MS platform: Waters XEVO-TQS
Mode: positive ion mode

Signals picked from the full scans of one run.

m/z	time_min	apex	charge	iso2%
760.811	3.29	2.4e7	-	-
761.003	3.29	2.3e7	-	-
834.418	3.29	2.3e7	-	-
834.546	3.29	2.2e7	-	-
760.619	3.29	2.2e7	-	-
834.802	3.29	2.1e7	-	-
834.674	3.29	1.9e7	-	-
834.930	3.29	1.9e7	-	-
835.058	3.29	1.9e7	-	-
834.866	3.29	1.8e7	-	-
834.994	3.29	1.8e7	-	-
835.186	3.29	1.5e7	-	-
761.259	3.29	1.5e7	-	-
835.122	3.29	1.5e7	-	-
835.250	3.29	1.4e7	-	-
761.515	3.29	1.4e7	-	-
401.907	3.29	1.3e7	-	-
402.483	3.29	1.2e7	-	-
835.442	3.29	1.1e7	-	-
498.247	3.29	1.1e7	-	-
760.491	3.34	2.5e7	-	-
610.777	3.34	2.3e7	-	-
760.683	3.34	2.3e7	-	-
611.097	3.34	2.2e7	-	-
760.747	3.34	2.2e7	-	-
761.067	3.34	2.2e7	-	-
686.499	3.34	2.1e7	-	-
611.993	3.34	2.1e7	-	-
687.075	3.34	2.1e7	-	-
686.819	3.34	2.0e7	-	-
686.755	3.34	1.9e7	-	-
687.011	3.34	1.9e7	-	-
535.821	3.34	1.9e7	-	-
834.610	3.34	1.9e7	-	-
686.883	3.34	1.8e7	-	-
611.673	3.34	1.8e7	-	-
611.609	3.34	1.8e7	-	-
611.481	3.34	1.8e7	-	-
612.185	3.34	1.7e7	-	-
687.139	3.34	1.7e7	-	-
535.629	3.34	1.7e7	-	-
686.947	3.34	1.6e7	-	-
761.323	3.34	1.6e7	-	-
535.693	3.34	1.6e7	-	-
761.387	3.34	1.5e7	-	-
402.099	3.34	1.5e7	-	-
687.203	3.34	1.5e7	-	-
757.291	3.34	1.4e7	-	-
609.369	3.34	1.4e7	-	-
761.963	3.34	1.3e7	-	-
610.457	3.39	2.5e7	-	-
611.033	3.39	2.5e7	-	-
610.521	3.39	2.3e7	-	-
610.905	3.39	2.3e7	-	-
610.713	3.39	2.3e7	-	-
610.649	3.39	2.3e7	-	-
610.585	3.39	2.3e7	-	-
610.841	3.39	2.2e7	-	-
834.354	3.39	2.1e7	-	-
611.161	3.39	2.1e7	-	-
612.121	3.39	2.1e7	-	-
611.929	3.39	2.0e7	-	-
611.225	3.39	2.0e7	-	-
609.433	3.39	1.9e7	-	-
834.482	3.39	1.8e7	-	-
611.417	3.39	1.8e7	-	-
611.865	3.39	1.8e7	-	-
535.885	3.39	1.8e7	-	-
536.013	3.39	1.8e7	-	-
611.353	3.39	1.8e7	-	-
536.077	3.39	1.8e7	-	-
686.627	3.39	1.8e7	-	-
611.545	3.39	1.7e7	-	-
611.289	3.39	1.7e7	-	-
535.757	3.39	1.6e7	-	-
535.949	3.39	1.6e7	-	-
687.267	3.39	1.5e7	-	-
542.030	3.39	1.5e7	-	-
401.971	3.39	1.4e7	-	-
536.141	3.39	1.4e7	-	-
541.966	3.39	1.4e7	-	-
536.269	3.39	1.2e7	-	-
388.720	3.39	1.1e7	-	-
610.969	3.45	2.3e7	-	-
760.939	3.45	2.2e7	-	-
611.801	3.45	2.0e7	-	-
612.057	3.45	1.9e7	-	-
834.738	3.45	1.9e7	-	-
611.737	3.45	1.8e7	-	-
612.249	3.45	1.7e7	-	-
542.542	3.45	1.4e7	-	-
761.451	3.45	1.3e7	-	-
687.331	3.45	1.3e7	-	-
542.606	3.45	1.2e7	-	-
570.003	3.50	1.1e7	-	-
178.934	3.66	2.5e7	-	-
179.126	3.66	2.5e7	-	-
178.870	3.66	2.3e7	-	-
179.062	3.66	2.2e7	-	-
178.998	3.66	2.2e7	-	-
267.986	3.66	2.1e7	-	-
178.806	3.66	2.0e7	-	-
178.742	3.66	1.7e7	-	-
267.794	3.71	1.8e7	-	-
270.034	3.71	1.6e7	-	-
267.666	3.71	1.4e7	-	-
267.602	3.71	1.3e7	-	-
269.906	3.71	1.3e7	-	-
128.933	3.76	1.7e7	-	-
128.869	3.76	1.4e7	-	-
349.223	3.76	1.3e7	-	-
269.522	3.76	1.1e7	-	-
305.692	3.76	1.0e7	-	-
128.997	3.81	1.8e7	-	-
269.970	3.81	1.4e7	-	-
269.586	3.81	1.2e7	-	-
348.903	3.81	1.1e7	-	-
349.159	3.81	1.1e7	-	-
349.287	3.81	1.0e7	-	-
349.351	3.81	1.0e7	-	-
179.254	3.87	2.0e7	-	-
268.690	3.87	1.7e7	-	-
178.614	3.87	1.5e7	-	-
179.318	3.87	1.4e7	-	-
267.730	3.87	1.4e7	-	-
269.842	3.87	1.3e7	-	-
269.650	3.87	1.2e7	-	-
348.839	3.87	9.8e6	-	-
179.190	3.92	2.2e7	-	-
269.138	3.92	2.0e7	-	-
269.010	3.92	2.0e7	-	-
269.074	3.92	1.9e7	-	-
268.818	3.92	1.9e7	-	-
268.882	3.92	1.9e7	-	-
268.754	3.92	1.9e7	-	-
269.202	3.92	1.7e7	-	-
129.061	3.92	1.6e7	-	-
129.189	3.92	1.6e7	-	-
128.741	3.92	1.5e7	-	-
269.714	3.92	1.5e7	-	-
269.266	3.92	1.4e7	-	-
128.677	3.92	1.3e7	-	-
269.458	3.92	1.1e7	-	-
180.855	3.97	1.8e7	-	-
262.864	3.97	1.4e7	-	-
262.800	3.97	1.4e7	-	-
181.303	3.97	1.3e7	-	-
263.056	3.97	1.3e7	-	-
334.820	4.03	1.4e7	-	-
570.579	4.03	1.0e7	-	-
610.265	4.08	1.5e7	-	-
686.947	4.08	1.1e7	-	-
144.939	4.13	1.8e7	-	-
144.683	4.13	1.8e7	-	-
144.619	4.13	1.7e7	-	-
144.747	4.13	1.7e7	-	-
145.067	4.13	1.5e7	-	-
145.131	4.13	1.5e7	-	-
145.195	4.13	1.4e7	-	-
145.259	4.13	1.3e7	-	-
180.791	4.18	1.9e7	-	-
181.175	4.18	1.8e7	-	-
144.875	4.18	1.8e7	-	-
145.003	4.18	1.7e7	-	-
144.811	4.18	1.6e7	-	-
165.170	4.18	1.3e7	-	-
833.330	4.18	9.4e6	-	-
139.689	4.24	2.4e7	-	-
180.983	4.24	2.1e7	-	-
139.625	4.24	2.0e7	-	-
181.047	4.24	1.9e7	-	-
139.561	4.24	1.9e7	-	-
180.919	4.24	1.9e7	-	-
180.727	4.24	1.9e7	-	-
181.239	4.24	1.8e7	-	-
180.663	4.24	1.5e7	-	-
542.350	4.24	1.0e7	-	-
402.163	4.24	1.0e7	-	-
326.369	4.24	8.5e6	-	-
140.201	4.29	2.5e7	-	-
268.114	4.29	2.2e7	-	-
181.111	4.29	2.0e7	-	-
267.858	4.29	2.0e7	-	-
267.794	4.29	1.9e7	-	-
180.599	4.29	1.3e7	-	-
124.131	4.29	1.3e7	-	-
542.286	4.29	1.1e7	-	-
686.051	4.29	1.1e7	-	-
833.458	4.29	9.9e6	-	-
833.842	4.29	9.1e6	-	-
268.050	4.34	2.2e7	-	-
140.265	4.34	2.2e7	-	-
759.659	4.34	1.4e7	-	-
123.811	4.34	1.2e7	-	-
124.003	4.34	1.2e7	-	-
124.067	4.34	1.2e7	-	-
123.939	4.34	1.1e7	-	-
833.906	4.34	1.0e7	-	-
609.689	4.34	8.8e6	-	-
267.666	4.39	1.4e7	-	-
